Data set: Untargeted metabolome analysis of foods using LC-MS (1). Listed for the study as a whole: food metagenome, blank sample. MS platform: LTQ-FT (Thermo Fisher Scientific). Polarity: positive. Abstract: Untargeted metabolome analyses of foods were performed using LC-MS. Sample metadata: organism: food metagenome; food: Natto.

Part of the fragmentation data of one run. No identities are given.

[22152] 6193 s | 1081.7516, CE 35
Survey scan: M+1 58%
325.1027 ... 5% / 353.9362 ... 4% / 432.8927 ... 4% / 537.1588 ... 7% / 677.6334 ... 11% / 731.3822 ... 7% / 754.9305 ... 10% / 966.1143 ... 11% / 984.6829 ... 6% / 1004.7561 ... 11% / 1005.4841 ... 11% / 1022.5730 ... 33% / 1023.6635 ... 100% / 1037.7219 ... 5% / 1063.4536 ... 27% / 1064.1218 ... 5% / 1064.8972 ... 8%

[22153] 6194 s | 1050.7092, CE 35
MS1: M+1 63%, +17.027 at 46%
455.3387 ... 23% / 568.2799 ... 30% / 596.6665 ... 24% / 597.6100 ... 20% / 598.4850 ... 19% / 682.2064 ... 18% / 699.4282 ... 59% / 700.4030 ... 100% / 710.4955 ... 23% / 711.2875 ... 22% / 807.6552 ... 26% / 824.5704 ... 22% / 825.5149 ... 18% / 892.4192 ... 28% / 920.4779 ... 33% / 938.5917 ... 27% / 1033.7673 ... 48% / 1034.6708 ... 51%

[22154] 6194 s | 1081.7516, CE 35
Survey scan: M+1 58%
496.3332 ... 4% / 540.5688 ... 9% / 722.4433 ... 5% / 754.5165 ... 33% / 786.2990 ... 6% / 853.0081 ... 7% / 903.7480 ... 5% / 924.4093 ... 5% / 966.8555 ... 6% / 983.5583 ... 6% / 984.3866 ... 9% / 1011.0856 ... 5% / 1021.9425 ... 7% / 1023.5146 ... 28% / 1024.4568 ... 30% / 1046.7673 ... 14% / 1054.5310 ... 15% / 1064.6448 ... 100%

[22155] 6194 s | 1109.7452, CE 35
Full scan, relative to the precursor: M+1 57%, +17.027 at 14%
597.2039 ... 34% / 1091.7482 ... 100%

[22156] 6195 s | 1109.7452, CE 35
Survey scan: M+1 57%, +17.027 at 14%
570.5490 ... 100% / 1095.7007 ... 91%

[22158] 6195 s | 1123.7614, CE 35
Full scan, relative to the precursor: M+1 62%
689.2939 ... 34% / 723.7750 ... 51% / 885.2042 ... 100% / 989.7089 ... 26% / 1060.1849 ... 55%

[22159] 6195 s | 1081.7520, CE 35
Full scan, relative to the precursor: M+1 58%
290.1568 ... 3% / 464.8256 ... 5% / 524.6298 ... 14% / 529.4987 ... 3% / 633.4719 ... 4% / 671.6287 ... 7% / 672.5146 ... 6% / 679.7793 ... 9% / 723.8229 ... 5% / 831.8684 ... 4% / 854.0009 ... 4% / 863.9470 ... 4% / 980.4321 ... 5% / 1022.5295 ... 30% / 1023.6714 ... 100% / 1063.8848 ... 10% / 1064.7797 ... 6%

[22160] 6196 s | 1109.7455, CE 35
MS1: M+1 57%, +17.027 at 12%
392.4644 ... 42% / 480.1229 ... 53% / 596.4235 ... 72% / 608.3209 ... 36% / 631.3853 ... 40% / 705.5480 ... 57% / 779.5300 ... 68% / 828.4362 ... 84% / 1050.9839 ... 100% / 1051.8563 ... 55% / 1091.7562 ... 53%

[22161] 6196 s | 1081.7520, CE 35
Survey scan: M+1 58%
731.6647 ... 8% / 754.5289 ... 23% / 966.6804 ... 8% / 969.1094 ... 17% / 1064.5623 ... 100%

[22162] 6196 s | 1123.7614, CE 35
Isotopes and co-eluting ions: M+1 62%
513.2442 ... 37% / 555.5212 ... 41% / 667.2778 ... 17% / 757.4417 ... 100% / 1107.7292 ... 64%

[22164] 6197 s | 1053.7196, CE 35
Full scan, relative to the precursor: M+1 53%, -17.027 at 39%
455.3448 ... 13% / 597.2826 ... 15% / 598.3214 ... 12% / 682.6030 ... 11% / 683.5203 ... 11% / 693.4496 ... 11% / 699.5071 ... 15% / 700.4714 ... 58% / 701.4785 ... 100% / 702.6012 ... 28% / 711.3416 ... 14% / 893.4568 ... 13% / 894.5272 ... 12% / 921.4901 ... 31% / 922.5110 ... 13% / 939.6536 ... 21% / 1034.7126 ... 50% / 1035.6652 ... 55%

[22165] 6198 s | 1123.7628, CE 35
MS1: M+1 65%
621.3339 ... 44% / 772.5825 ... 55% / 989.2109 ... 21% / 1105.3740 ... 100%

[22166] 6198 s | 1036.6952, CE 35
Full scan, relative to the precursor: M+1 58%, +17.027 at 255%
395.1771 ... 10% / 441.1444 ... 15% / 465.3286 ... 8% / 483.2493 ... 12% / 596.0431 ... 12% / 596.6743 ... 13% / 667.3797 ... 9% / 677.3995 ... 13% / 685.4997 ... 100% / 695.3450 ... 15% / 792.5051 ... 19% / 808.4766 ... 20% / 877.3375 ... 21% / 887.6008 ... 9% / 905.7051 ... 23% / 921.5701 ... 12% / 923.4847 ... 24% / 1018.5720 ... 84%

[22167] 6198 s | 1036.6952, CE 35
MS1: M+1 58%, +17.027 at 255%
441.4193 ... 23% / 442.4404 ... 16% / 466.3535 ... 19% / 596.2552 ... 24% / 597.3105 ... 40% / 667.5246 ... 17% / 677.2695 ... 16% / 685.3523 ... 79% / 686.5304 ... 100% / 695.4258 ... 17% / 696.4767 ... 41% / 791.5248 ... 14% / 809.4529 ... 45% / 878.5594 ... 17% / 906.6063 ... 17% / 924.7443 ... 22% / 1018.9561 ... 18% / 1019.6797 ... 58%

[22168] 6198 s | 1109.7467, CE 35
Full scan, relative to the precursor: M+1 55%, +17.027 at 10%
514.7917 ... 7% / 517.2701 ... 11% / 852.0991 ... 8% / 901.2699 ... 100% / 1035.7015 ... 9% / 1073.9717 ... 10%

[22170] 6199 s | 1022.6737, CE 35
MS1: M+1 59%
441.2744 ... 9% / 483.2934 ... 7% / 536.3592 ... 5% / 540.4630 ... 4% / 554.3264 ... 6% / 578.3604 ... 5% / 596.3389 ... 10% / 653.4037 ... 12% / 671.4445 ... 100% / 677.3939 ... 7% / 695.3970 ... 15% / 792.4921 ... 8% / 794.4741 ... 9% / 863.3954 ... 14% / 891.4670 ... 13% / 923.5326 ... 20% / 994.5812 ... 5% / 1004.7083 ... 57%

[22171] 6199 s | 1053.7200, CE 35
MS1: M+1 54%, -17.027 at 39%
484.2095 ... 15% / 569.3080 ... 25% / 580.4869 ... 13% / 597.2668 ... 13% / 699.4745 ... 22% / 700.4319 ... 54% / 701.4814 ... 54% / 702.4285 ... 57% / 711.4151 ... 16% / 808.3467 ... 14% / 894.5460 ... 13% / 921.5391 ... 17% / 922.5115 ... 42% / 938.8646 ... 14% / 939.7059 ... 16% / 940.5474 ... 29% / 1034.6621 ... 17% / 1035.6584 ... 100%

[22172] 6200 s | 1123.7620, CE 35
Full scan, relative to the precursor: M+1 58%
1095.8159 ... 100%

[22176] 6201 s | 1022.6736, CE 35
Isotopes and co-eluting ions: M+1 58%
441.2748 ... 11% / 483.2106 ... 6% / 536.3232 ... 5% / 554.4407 ... 6% / 578.3999 ... 5% / 596.3276 ... 10% / 653.4095 ... 10% / 671.4305 ... 100% / 677.4411 ... 5% / 695.4194 ... 19% / 792.4471 ... 7% / 794.5195 ... 10% / 863.5917 ... 11% / 891.4747 ... 16% / 905.5519 ... 7% / 923.5354 ... 19% / 994.6558 ... 5% / 1004.5989 ... 58%

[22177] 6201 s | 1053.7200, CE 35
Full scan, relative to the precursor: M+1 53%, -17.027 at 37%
570.5098 ... 15% / 598.4307 ... 18% / 683.4688 ... 16% / 699.8663 ... 22% / 700.5107 ... 45% / 701.5320 ... 74% / 702.5001 ... 45% / 711.4449 ... 15% / 712.4713 ... 15% / 894.5544 ... 22% / 921.5896 ... 22% / 922.6415 ... 25% / 938.6583 ... 20% / 939.7599 ... 21% / 940.6190 ... 20% / 1025.5662 ... 14% / 1034.9098 ... 33% / 1035.7772 ... 100%

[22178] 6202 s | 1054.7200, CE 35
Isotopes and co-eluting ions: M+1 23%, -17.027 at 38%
570.6179 ... 18% / 700.4267 ... 55% / 701.5028 ... 94% / 702.4495 ... 72% / 703.5355 ... 42% / 710.6691 ... 18% / 712.6224 ... 23% / 824.5443 ... 15% / 894.5492 ... 21% / 895.4420 ... 17% / 922.5608 ... 21% / 923.6053 ... 36% / 937.6288 ... 19% / 940.4415 ... 51% / 941.6428 ... 27% / 1018.8506 ... 21% / 1035.4816 ... 37% / 1036.7258 ... 100%

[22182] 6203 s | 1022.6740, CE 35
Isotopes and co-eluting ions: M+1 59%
423.1720 ... 5% / 441.2478 ... 13% / 483.1332 ... 7% / 554.3124 ... 6% / 578.3760 ... 7% / 596.3695 ... 11% / 653.4221 ... 13% / 671.4270 ... 100% / 677.4518 ... 8% / 695.3107 ... 18% / 792.4351 ... 7% / 794.4633 ... 9% / 810.2855 ... 5% / 863.4917 ... 14% / 891.4510 ... 14% / 905.5792 ... 6% / 923.5404 ... 22% / 1004.6943 ... 53%

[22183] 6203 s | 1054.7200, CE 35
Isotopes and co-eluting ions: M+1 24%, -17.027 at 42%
570.5059 ... 17% / 598.4260 ... 15% / 693.4091 ... 15% / 700.6775 ... 55% / 701.4510 ... 65% / 702.5112 ... 100% / 703.6846 ... 28% / 711.3049 ... 13% / 809.4675 ... 14% / 893.4249 ... 16% / 894.4495 ... 18% / 922.4598 ... 47% / 923.7067 ... 18% / 938.8442 ... 15% / 940.6567 ... 27% / 941.5370 ... 21% / 1035.7134 ... 74% / 1036.7097 ... 50%

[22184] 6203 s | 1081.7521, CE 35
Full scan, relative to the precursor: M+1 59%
574.1281 ... 4% / 698.8932 ... 5% / 714.6642 ... 5% / 731.6422 ... 7% / 754.8397 ... 5% / 851.9893 ... 14% / 969.3281 ... 4% / 1024.7366 ... 12% / 1047.0575 ... 16% / 1064.6827 ... 100%

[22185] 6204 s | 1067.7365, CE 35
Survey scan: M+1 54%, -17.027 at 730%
453.4329 ... 12% / 473.4358 ... 12% / 478.7869 ... 15% / 489.5212 ... 14% / 637.5583 ... 16% / 639.7629 ... 17% / 699.0558 ... 22% / 703.4579 ... 100% / 729.7105 ... 17% / 751.5127 ... 37% / 774.6716 ... 35% / 875.4152 ... 12% / 937.7482 ... 22% / 1006.4594 ... 21% / 1032.4553 ... 24% / 1040.1748 ... 12% / 1050.0419 ... 53% / 1050.9413 ... 19%

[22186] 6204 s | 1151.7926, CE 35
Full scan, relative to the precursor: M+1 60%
318.3097 ... 56% / 834.6392 ... 70% / 1026.9255 ... 100% / 1073.0447 ... 61% / 1145.7056 ... 66%

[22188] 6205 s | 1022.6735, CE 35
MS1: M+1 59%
441.2844 ... 11% / 483.1891 ... 6% / 554.3153 ... 5% / 582.4136 ... 6% / 596.3163 ... 11% / 653.4126 ... 12% / 671.4114 ... 100% / 672.4955 ... 7% / 677.3774 ... 6% / 695.3387 ... 13% / 792.3209 ... 7% / 794.5391 ... 8% / 863.4148 ... 12% / 891.3998 ... 14% / 905.5785 ... 5% / 923.5176 ... 19% / 1004.5775 ... 52% / 1005.6611 ... 8%

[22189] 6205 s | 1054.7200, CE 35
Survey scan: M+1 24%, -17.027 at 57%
598.3523 ... 22% / 599.7704 ... 19% / 699.7042 ... 19% / 700.6567 ... 66% / 701.5095 ... 77% / 702.4864 ... 100% / 703.4866 ... 27% / 809.8748 ... 26% / 826.1064 ... 15% / 894.5891 ... 27% / 895.4655 ... 17% / 922.4366 ... 42% / 923.5511 ... 24% / 939.9365 ... 23% / 940.6171 ... 35% / 941.6589 ... 32% / 1035.7417 ... 63% / 1036.7976 ... 90%

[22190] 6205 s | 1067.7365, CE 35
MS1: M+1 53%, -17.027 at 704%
554.1979 ... 32% / 564.4305 ... 40% / 572.3970 ... 100% / 691.0901 ... 12% / 703.5287 ... 100% / 937.1210 ... 43% / 1050.8529 ... 85%

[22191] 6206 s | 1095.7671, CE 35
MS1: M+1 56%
355.3847 ... 27% / 414.4784 ... 17% / 442.4179 ... 16% / 450.3486 ... 35% / 469.2722 ... 21% / 497.5850 ... 38% / 509.3218 ... 21% / 554.5913 ... 20% / 581.3295 ... 44% / 582.4846 ... 24% / 663.7906 ... 22% / 681.3366 ... 40% / 741.4050 ... 16% / 781.5809 ... 14% / 794.2264 ... 17% / 1037.6577 ... 38% / 1076.7117 ... 32% / 1077.8279 ... 100%

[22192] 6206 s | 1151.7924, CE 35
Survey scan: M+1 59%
475.9796 ... 40% / 796.8475 ... 38% / 798.5478 ... 52% / 833.6821 ... 19% / 851.7290 ... 28% / 1029.8634 ... 48% / 1105.0573 ... 61% / 1133.6699 ... 100%

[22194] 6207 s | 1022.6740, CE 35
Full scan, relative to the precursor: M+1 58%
441.2115 ... 11% / 554.2975 ... 8% / 582.4482 ... 8% / 596.3591 ... 12% / 653.4390 ... 13% / 671.4324 ... 100% / 672.4959 ... 44% / 695.3311 ... 19% / 792.4136 ... 9% / 794.5187 ... 11% / 863.5681 ... 12% / 864.5236 ... 9% / 891.5398 ... 15% / 892.5496 ... 9% / 923.4821 ... 17% / 924.6417 ... 13% / 1004.5940 ... 47% / 1005.5867 ... 39%

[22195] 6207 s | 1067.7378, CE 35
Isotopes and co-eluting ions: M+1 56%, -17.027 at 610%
443.4415 ... 54% / 484.7554 ... 66% / 587.6562 ... 83% / 686.4243 ... 30% / 687.5356 ... 56% / 689.2739 ... 48% / 710.3345 ... 28% / 715.5266 ... 45% / 716.4824 ... 25% / 822.5769 ... 33% / 838.4000 ... 43% / 952.5731 ... 47% / 1000.8325 ... 100% / 1030.7532 ... 56% / 1032.6628 ... 42% / 1048.4302 ... 83% / 1049.1683 ... 70% / 1049.7800 ... 81%

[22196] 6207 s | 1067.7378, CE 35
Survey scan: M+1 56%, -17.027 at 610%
386.4167 ... 24% / 421.9069 ... 57% / 479.1046 ... 23% / 689.2411 ... 22% / 703.7399 ... 100% / 742.5393 ... 23% / 757.0624 ... 6% / 796.4354 ... 33% / 843.3383 ... 9% / 978.6808 ... 14% / 1050.6794 ... 13%

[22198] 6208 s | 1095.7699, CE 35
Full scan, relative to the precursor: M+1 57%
336.2910 ... 27% / 537.3429 ... 48% / 554.4570 ... 36% / 579.5248 ... 33% / 582.5189 ... 23% / 627.5441 ... 40% / 669.1273 ... 23% / 679.6841 ... 41% / 681.3744 ... 59% / 685.2800 ... 29% / 740.1946 ... 49% / 769.4736 ... 26% / 881.5677 ... 28% / 990.5125 ... 22% / 1037.0958 ... 61% / 1037.8427 ... 32% / 1076.9724 ... 41% / 1078.0431 ... 100%

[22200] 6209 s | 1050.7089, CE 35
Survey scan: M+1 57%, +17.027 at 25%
455.3318 ... 12% / 483.2453 ... 4% / 550.2969 ... 5% / 568.3929 ... 11% / 578.3327 ... 8% / 596.4276 ... 12% / 681.4579 ... 9% / 691.3361 ... 7% / 699.4531 ... 100% / 709.4191 ... 16% / 806.4011 ... 9% / 822.5951 ... 12% / 891.4402 ... 15% / 901.5673 ... 6% / 919.4565 ... 23% / 937.5695 ... 20% / 1022.9021 ... 5% / 1032.5665 ... 57%

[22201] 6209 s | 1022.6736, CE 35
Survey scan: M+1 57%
441.3129 ... 9% / 483.1732 ... 7% / 554.4210 ... 6% / 582.3816 ... 7% / 596.2644 ... 12% / 653.4187 ... 13% / 671.4708 ... 100% / 672.5590 ... 15% / 677.4186 ... 7% / 695.3367 ... 16% / 792.4274 ... 7% / 794.5490 ... 8% / 863.4956 ... 14% / 891.4458 ... 14% / 905.5375 ... 6% / 923.4825 ... 18% / 1004.6216 ... 48% / 1005.6887 ... 17%

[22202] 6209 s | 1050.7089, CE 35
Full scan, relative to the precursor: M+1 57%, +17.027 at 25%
455.3591 ... 15% / 483.1761 ... 8% / 568.3514 ... 12% / 596.3433 ... 19% / 681.4807 ... 12% / 699.4675 ... 100% / 700.4659 ... 31% / 709.4256 ... 12% / 806.1801 ... 8% / 822.4083 ... 8% / 891.4027 ... 11% / 892.4113 ... 7% / 919.5393 ... 19% / 920.6458 ... 9% / 937.5900 ... 16% / 938.5601 ... 12% / 1032.6228 ... 46% / 1033.5898 ... 25%

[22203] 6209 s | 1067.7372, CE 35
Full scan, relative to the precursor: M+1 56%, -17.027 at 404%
428.2187 ... 43% / 570.4205 ... 22% / 614.8794 ... 100% / 627.0693 ... 25% / 679.9842 ... 25% / 685.7974 ... 37% / 686.4857 ... 41% / 687.4548 ... 39% / 688.0632 ... 55% / 711.4961 ... 19% / 839.5840 ... 34% / 873.9430 ... 17% / 935.5037 ... 15% / 968.7522 ... 35% / 978.5151 ... 22% / 1023.8987 ... 16% / 1038.2523 ... 71% / 1049.6036 ... 18%

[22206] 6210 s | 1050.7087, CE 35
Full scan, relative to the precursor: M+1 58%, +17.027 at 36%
455.3189 ... 12% / 483.2689 ... 8% / 550.2914 ... 5% / 568.3156 ... 10% / 578.2975 ... 6% / 596.2426 ... 13% / 681.4064 ... 10% / 691.4052 ... 6% / 699.5074 ... 100% / 709.4738 ... 19% / 806.4890 ... 11% / 822.4614 ... 14% / 891.4629 ... 11% / 919.4424 ... 22% / 937.5334 ... 20% / 1014.6079 ... 5% / 1022.6448 ... 6% / 1032.5579 ... 49%

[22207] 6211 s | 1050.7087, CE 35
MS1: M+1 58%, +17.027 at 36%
455.3667 ... 16% / 568.3008 ... 16% / 596.2731 ... 18% / 681.3359 ... 11% / 699.4348 ... 100% / 700.4422 ... 32% / 709.3514 ... 17% / 806.4728 ... 9% / 822.4875 ... 12% / 823.4435 ... 9% / 891.3451 ... 12% / 919.4513 ... 27% / 920.5708 ... 11% / 936.9609 ... 9% / 937.6376 ... 18% / 938.6119 ... 10% / 1032.6091 ... 47% / 1033.6187 ... 27%

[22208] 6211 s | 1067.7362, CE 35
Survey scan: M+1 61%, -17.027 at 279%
572.4717 ... 25% / 594.4508 ... 29% / 687.4130 ... 30% / 689.2809 ... 24% / 725.3926 ... 21% / 753.4602 ... 28% / 823.0526 ... 37% / 833.3518 ... 31% / 863.9373 ... 29% / 933.3739 ... 19% / 934.8453 ... 19% / 942.6627 ... 23% / 966.4445 ... 33% / 968.4951 ... 25% / 1014.1509 ... 20% / 1048.6503 ... 100% / 1049.7601 ... 34% / 1051.1294 ... 29%

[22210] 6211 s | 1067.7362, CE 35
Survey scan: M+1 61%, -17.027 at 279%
441.1832 ... 9% / 545.1121 ... 12% / 629.4927 ... 17% / 673.8654 ... 6% / 691.1419 ... 10% / 703.4541 ... 72% / 704.6049 ... 100% / 756.6376 ... 30% / 815.6873 ... 19% / 831.8020 ... 28% / 938.5906 ... 44% / 970.4410 ... 10% / 976.6101 ... 19% / 1005.7239 ... 17% / 1033.8860 ... 9% / 1041.4055 ... 19% / 1051.5801 ... 78% / 1052.3242 ... 23%

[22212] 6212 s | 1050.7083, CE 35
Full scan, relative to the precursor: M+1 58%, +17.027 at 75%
455.2790 ... 14% / 483.2520 ... 9% / 568.4064 ... 11% / 578.2889 ... 8% / 596.2792 ... 20% / 681.4645 ... 16% / 691.3563 ... 8% / 699.4431 ... 100% / 709.4215 ... 13% / 806.5615 ... 7% / 822.4130 ... 16% / 824.3156 ... 5% / 891.4973 ... 15% / 901.5660 ... 5% / 919.4879 ... 30% / 937.6115 ... 26% / 1022.6135 ... 5% / 1032.6702 ... 44%

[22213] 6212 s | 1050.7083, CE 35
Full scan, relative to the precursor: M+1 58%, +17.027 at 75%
455.2626 ... 15% / 568.3845 ... 11% / 596.2974 ... 20% / 682.5698 ... 9% / 699.4491 ... 100% / 700.5508 ... 58% / 709.4333 ... 15% / 710.5472 ... 9% / 806.5348 ... 12% / 822.4517 ... 9% / 823.4626 ... 11% / 891.6135 ... 15% / 919.5603 ... 20% / 920.6093 ... 23% / 937.4825 ... 16% / 938.5544 ... 26% / 1032.5674 ... 32% / 1033.5571 ... 50%

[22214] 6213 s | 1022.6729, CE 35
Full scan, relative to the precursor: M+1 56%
554.3242 ... 17% / 583.3677 ... 23% / 584.3077 ... 20% / 671.4864 ... 50% / 672.4753 ... 100% / 673.5287 ... 41% / 685.5622 ... 19% / 686.4454 ... 40% / 687.4274 ... 23% / 696.4315 ... 24% / 795.4874 ... 21% / 865.4319 ... 14% / 892.5642 ... 38% / 893.6012 ... 21% / 924.6481 ... 22% / 925.5741 ... 14% / 1005.5616 ... 80% / 1006.5453 ... 77%

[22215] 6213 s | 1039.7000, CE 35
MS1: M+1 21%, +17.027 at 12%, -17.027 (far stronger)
443.2710 ... 17% / 597.4381 ... 19% / 598.3466 ... 24% / 668.5087 ... 12% / 685.5323 ... 23% / 686.5038 ... 71% / 687.5052 ... 100% / 688.4944 ... 56% / 879.3687 ... 22% / 880.4651 ... 21% / 906.2500 ... 16% / 907.4691 ... 22% / 908.5604 ... 42% / 925.5743 ... 22% / 926.5046 ... 41% / 1011.3790 ... 15% / 1020.7454 ... 43% / 1021.6106 ... 88%

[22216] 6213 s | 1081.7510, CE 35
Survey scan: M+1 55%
446.2196 ... 49% / 497.3495 ... 30% / 580.3680 ... 87% / 620.6994 ... 19% / 672.5892 ... 77% / 673.5443 ... 38% / 699.6696 ... 48% / 755.5115 ... 100% / 768.8041 ... 15% / 935.2471 ... 95% / 1065.8551 ... 54%

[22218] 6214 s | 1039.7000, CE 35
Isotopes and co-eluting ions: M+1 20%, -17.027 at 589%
443.2281 ... 10% / 484.0606 ... 11% / 597.2733 ... 11% / 598.3532 ... 10% / 685.4620 ... 31% / 686.4573 ... 68% / 687.4500 ... 100% / 688.4744 ... 66% / 811.7750 ... 12% / 879.3365 ... 15% / 880.5895 ... 17% / 907.7142 ... 28% / 908.5967 ... 39% / 925.7390 ... 15% / 926.7111 ... 25% / 1011.4182 ... 15% / 1020.7937 ... 34% / 1021.7168 ... 93%

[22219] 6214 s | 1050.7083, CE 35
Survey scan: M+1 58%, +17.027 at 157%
523.3595 ... 10% / 551.6478 ... 14% / 569.4386 ... 12% / 597.3705 ... 20% / 699.4103 ... 57% / 700.4283 ... 94% / 701.5369 ... 54% / 709.3657 ... 10% / 710.4706 ... 14% / 823.5391 ... 18% / 824.6544 ... 19% / 875.5154 ... 13% / 920.5223 ... 19% / 921.4937 ... 30% / 938.5045 ... 28% / 939.6259 ... 23% / 1033.4653 ... 56% / 1034.6638 ... 100%

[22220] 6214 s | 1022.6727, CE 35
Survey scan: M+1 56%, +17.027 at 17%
441.4971 ... 21% / 555.5038 ... 21% / 597.3121 ... 15% / 654.3456 ... 18% / 672.3821 ... 94% / 673.5078 ... 68% / 685.5616 ... 38% / 686.5491 ... 80% / 687.5113 ... 38% / 796.6648 ... 22% / 865.6312 ... 18% / 892.5697 ... 36% / 893.6074 ... 43% / 909.6809 ... 25% / 911.5646 ... 21% / 987.6051 ... 16% / 1005.6465 ... 61% / 1006.6520 ... 100%

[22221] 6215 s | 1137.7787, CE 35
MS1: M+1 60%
399.0997 ... 8% / 509.7904 ... 8% / 611.9632 ... 9% / 624.3846 ... 26% / 625.2494 ... 13% / 668.6605 ... 10% / 696.1400 ... 15% / 723.6241 ... 69% / 724.3159 ... 29% / 739.6049 ... 16% / 785.3022 ... 19% / 793.5933 ... 13% / 840.8163 ... 13% / 893.5593 ... 10% / 951.2834 ... 28% / 1105.8802 ... 8% / 1119.1887 ... 55% / 1119.9115 ... 100%

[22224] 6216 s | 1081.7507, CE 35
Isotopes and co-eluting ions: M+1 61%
672.9135 ... 100% / 712.7694 ... 54% / 739.8126 ... 69% / 758.6544 ... 100% / 974.1508 ... 28% / 1063.7356 ... 38%

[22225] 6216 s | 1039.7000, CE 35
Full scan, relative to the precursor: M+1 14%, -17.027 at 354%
597.3436 ... 17% / 669.4361 ... 12% / 685.4532 ... 32% / 686.4409 ... 70% / 687.4760 ... 100% / 688.4620 ... 40% / 809.5142 ... 14% / 811.5540 ... 16% / 879.4987 ... 20% / 880.5306 ... 11% / 907.5958 ... 24% / 908.5989 ... 26% / 924.5546 ... 11% / 925.4437 ... 12% / 926.6128 ... 18% / 1003.5637 ... 12% / 1020.5485 ... 37% / 1021.5988 ... 76%

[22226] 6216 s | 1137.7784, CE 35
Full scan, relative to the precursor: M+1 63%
441.5280 ... 47% / 505.7588 ... 14% / 510.7490 ... 18% / 626.2429 ... 27% / 632.3929 ... 48% / 667.7881 ... 16% / 688.1722 ... 38% / 723.4093 ... 38% / 755.8552 ... 21% / 810.4513 ... 31% / 840.9220 ... 17% / 888.7457 ... 43% / 952.9297 ... 100% / 965.3873 ... 18% / 984.4536 ... 16% / 990.7078 ... 19% / 1094.7087 ... 28% / 1119.5533 ... 100%

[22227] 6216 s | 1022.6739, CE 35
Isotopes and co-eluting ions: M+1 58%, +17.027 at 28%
582.3422 ... 17% / 583.5057 ... 19% / 651.1631 ... 12% / 671.5049 ... 12% / 672.4163 ... 40% / 673.6382 ... 27% / 685.4640 ... 29% / 686.5331 ... 61% / 687.4354 ... 51% / 696.5210 ... 14% / 865.5195 ... 12% / 892.4993 ... 13% / 893.5092 ... 38% / 910.9924 ... 12% / 911.7030 ... 34% / 924.4833 ... 12% / 1005.6420 ... 30% / 1006.5800 ... 100%

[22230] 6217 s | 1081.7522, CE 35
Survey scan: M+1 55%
445.4974 ... 8% / 590.5016 ... 8% / 667.4125 ... 5% / 729.2133 ... 12% / 740.0898 ... 6% / 808.6324 ... 8% / 823.8783 ... 4% / 863.6432 ... 9% / 951.5515 ... 11% / 953.1056 ... 3% / 1017.5747 ... 9% / 1022.2676 ... 6% / 1022.8804 ... 5% / 1023.5804 ... 27% / 1037.4585 ... 16% / 1063.6564 ... 100% / 1064.6748 ... 6%

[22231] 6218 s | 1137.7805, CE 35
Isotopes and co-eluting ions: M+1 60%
448.4695 ... 23% / 493.4539 ... 27% / 511.3812 ... 41% / 573.2084 ... 28% / 624.4445 ... 34% / 785.5316 ... 21% / 821.8077 ... 100% / 933.9816 ... 35% / 1046.7092 ... 44% / 1101.2841 ... 47% / 1119.5593 ... 70%

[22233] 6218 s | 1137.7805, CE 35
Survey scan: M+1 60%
500.0798 ... 47% / 725.7822 ... 31% / 756.4363 ... 30% / 816.3875 ... 99% / 897.7074 ... 100% / 1094.8447 ... 55% / 1102.7256 ... 37% / 1106.7256 ... 55% / 1119.6565 ... 99%

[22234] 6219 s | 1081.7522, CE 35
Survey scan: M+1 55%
321.0322 ... 16% / 379.4355 ... 14% / 483.4008 ... 21% / 592.5012 ... 17% / 621.3436 ... 13% / 684.6740 ... 21% / 697.9911 ... 14% / 707.5851 ... 25% / 756.6587 ... 54% / 839.2380 ... 18% / 887.3624 ... 15% / 895.8906 ... 21% / 906.4724 ... 34% / 983.1467 ... 17% / 998.7588 ... 19% / 1051.7581 ... 38% / 1053.1077 ... 16% / 1065.6953 ... 100%
